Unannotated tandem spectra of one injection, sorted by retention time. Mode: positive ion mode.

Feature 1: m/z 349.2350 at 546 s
mz = [349.2327, 133.0978, 149.1314, 263.1010, 119.0845, 311.1833, 289.2155, 283.1160, 175.1454, 164.0997, 293.1841, 136.0516, 97.0149, 147.1162, 124.9881, 265.2883, 133.0199, 171.1118, 104.0654, 157.0924, 135.0819, 146.0597];
I = [100, 17, 17, 16, 15, 15, 14, 13, 13, 13, 13, 12, 12, 12, 12, 12, 12, 12, 12, 11, 11, 11];

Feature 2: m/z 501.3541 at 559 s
mz = [501.3548, 499.3721, 340.2978, 415.3214, 105.0704, 145.1017, 137.0469, 341.3004, 159.1167, 179.0651, 469.3730, 269.1531, 391.2057, 459.2472, 264.2609, 133.0886, 290.8370, 340.0991, 204.0112, 308.2670, 109.1020, 146.0981];
I = [100, 19, 12, 8, 7, 6, 5, 5, 5, 4, 4, 4, 4, 4, 4, 4, 4, 4, 4, 4, 4, 4];

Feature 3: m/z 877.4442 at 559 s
mz = [464.2178, 299.1375, 589.2947, 465.2182, 754.3788, 300.1422, 301.1526, 303.1694, 587.2850, 180.1022, 273.1205, 755.3799, 588.2872, 629.2965, 452.2241, 287.1329, 752.3637, 590.3024, 453.2287, 756.3918, 302.1675, 285.1162];
I = [100, 63, 35, 35, 32, 28, 23, 22, 22, 19, 13, 13, 13, 13, 12, 11, 11, 10, 9, 9, 9, 9];

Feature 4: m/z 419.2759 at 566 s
mz = [419.2762, 177.0881, 317.2429, 178.0920, 137.0581, 166.0845, 279.2676, 120.0783, 196.0647, 400.3164, 114.0648, 109.1019, 157.1000, 148.1167, 356.3266, 147.0078, 255.2037, 287.2180, 341.2444, 159.1216, 343.1930, 303.2795];
I = [100, 11, 9, 9, 9, 8, 7, 7, 6, 6, 6, 6, 5, 5, 5, 5, 5, 5, 5, 5, 5, 4];

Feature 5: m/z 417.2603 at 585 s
mz = [417.2621, 135.1195, 227.1789, 107.0864, 383.3267, 357.2334, 315.2299, 294.1276, 215.1737, 133.0986, 175.1556, 359.2884, 159.1119, 143.0805, 341.2855, 147.1135, 323.2828, 149.1299, 249.0528, 273.2205, 101.9754, 357.2752];
I = [100, 30, 14, 14, 14, 13, 12, 12, 12, 12, 12, 12, 11, 11, 11, 11, 10, 10, 10, 10, 10, 10];

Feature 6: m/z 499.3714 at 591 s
mz = [499.3712, 469.3655, 437.3174, 497.3349, 496.3807, 438.3206, 220.1079, 470.3623, 417.1453, 451.2722, 135.1194, 313.2339, 379.2251, 316.9510, 287.1577, 415.2619, 333.2133, 379.1245, 222.1622, 223.0935, 408.2014, 229.0077];
I = [100, 25, 16, 15, 9, 9, 7, 6, 6, 6, 6, 6, 6, 6, 5, 5, 5, 5, 5, 5, 5, 5];

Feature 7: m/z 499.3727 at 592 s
mz = [499.3736, 469.3670, 433.2590, 415.2561, 451.2699, 222.1129, 497.3454, 437.3151, 410.3049, 123.1150, 161.0936, 163.1443, 121.0666, 166.0816, 440.3201, 470.3740, 219.1387, 223.1439, 411.3154, 102.0676, 102.0917, 438.3140];
I = [100, 36, 21, 14, 13, 10, 10, 9, 9, 8, 8, 7, 7, 7, 7, 7, 7, 6, 6, 5, 5, 5];

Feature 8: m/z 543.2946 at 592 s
mz = [253.1332, 418.2113, 180.1015, 254.1355, 239.1181, 403.1898, 419.2145, 303.1706, 225.0988, 238.1088, 251.1194, 301.1554, 255.1397, 225.1363, 240.1240, 404.1956, 241.1315, 224.0930, 177.1655, 166.0802, 252.1230, 179.0929];
I = [100, 40, 38, 16, 12, 11, 11, 11, 9, 9, 8, 5, 5, 5, 4, 4, 4, 3, 3, 3, 3, 3];

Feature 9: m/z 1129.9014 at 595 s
mz = [359.2956, 360.2978, 341.2840, 323.2725, 195.1373, 361.3007, 342.2864, 163.1476, 149.1321, 263.2003, 169.1220, 209.1529, 177.1636, 249.1844, 245.2259, 223.1686];
I = [100, 24, 12, 4, 3, 3, 3, 3, 3, 3, 3, 2, 2, 2, 2, 2];

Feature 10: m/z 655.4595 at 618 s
mz = [355.1925, 337.1821, 356.1957, 352.2534, 338.1847, 351.2499, 373.2035, 335.1717, 353.1917, 655.4583, 357.1969, 336.1823, 339.1865, 354.1993, 299.1176, 323.2526, 189.0052, 289.0930, 355.2814, 353.2544, 271.0841];
I = [100, 81, 18, 16, 15, 12, 9, 8, 7, 6, 5, 5, 4, 3, 3, 3, 2, 2, 2, 2, 2];

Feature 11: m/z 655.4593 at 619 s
mz = [355.1926, 337.1822, 356.1949, 338.1846, 351.2495, 352.2545, 353.1901, 373.2021, 339.1826, 335.1751, 357.1953, 655.4556, 299.1137, 336.1794, 323.2532, 354.1959, 324.2587, 374.2081, 637.4435, 353.2538, 271.0833, 199.0263];
I = [100, 72, 20, 18, 14, 10, 9, 9, 8, 7, 6, 6, 5, 4, 4, 4, 3, 3, 3, 2, 2, 2];

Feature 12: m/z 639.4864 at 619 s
mz = [357.2313, 339.2189, 375.2401, 639.4854, 337.2709, 358.2347, 340.2219, 321.2091, 323.2529, 376.2480, 338.2756, 341.2101, 355.1945, 342.2133, 339.2755, 343.2223, 377.2493, 165.0915, 341.2487, 345.1696, 322.2117, 210.2015];
I = [100, 80, 33, 29, 27, 22, 17, 16, 15, 10, 8, 6, 6, 6, 5, 5, 4, 4, 4, 4, 4, 4];

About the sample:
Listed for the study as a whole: Homo sapiens, Rattus norvegicus
Acquired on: maXis
Preparation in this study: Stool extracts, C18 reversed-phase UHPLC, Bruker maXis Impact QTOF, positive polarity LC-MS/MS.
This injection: material: stool; method: C18 RP-UHPLC, positive mode, Bruker maXis Impact
Title: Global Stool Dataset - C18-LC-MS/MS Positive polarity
